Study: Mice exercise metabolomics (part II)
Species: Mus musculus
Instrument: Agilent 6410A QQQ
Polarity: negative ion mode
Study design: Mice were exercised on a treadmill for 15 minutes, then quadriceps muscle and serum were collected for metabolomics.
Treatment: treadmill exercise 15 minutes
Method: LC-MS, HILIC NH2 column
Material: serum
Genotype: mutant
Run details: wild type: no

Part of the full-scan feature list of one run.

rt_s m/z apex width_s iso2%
218 333.279 1.6e3 12 -
218 983.492 8.3e2 23 88
219 366.217 1.5e3 13 -
219 115.077 1.5e3 90 -
219 283.137 1.2e3 8 -
219 227.204 1.2e3 12 -
220 134.051 1.2e3 14 -
222 113.025 3.1e3 55 -
222 899.564 2.7e3 20 35
222 507.302 1.8e3 11 -
222 161.045 1.3e3 23 -
224 143.036 1.3e3 54 -
224 967.525 1.3e3 21 -
224 341.266 9.4e2 9 -
225 946.514 1.8e3 36 -
225 101.025 1.4e3 53 -
225 897.551 1.3e3 20 -
226 299.256 1.2e3 6 -
226 313.172 1.0e3 6 -
226 321.232 9.9e2 9 -
226 499.360 8.7e2 7 -
227 379.251 2.2e3 15 -
227 959.484 2.1e3 36 -
227 463.329 1.8e3 13 -
227 471.333 8.9e2 15 -
228 961.485 1.6e3 34 -
228 211.078 1.5e3 19 -
228 895.535 1.3e3 28 -
229 319.234 2.4e3 8 -
229 171.103 1.3e3 22 -
229 249.150 1.3e3 12 -
229 483.297 1.3e3 12 -
230 341.213 1.6e3 9 -
230 507.323 1.4e3 10 -
230 905.518 9.7e2 15 -
230 286.103 8.3e2 26 -
231 71.015 1.3e3 49 -
231 493.311 8.3e2 9 -
232 241.073 9.9e2 10 -
233 121.031 2.2e3 17 -
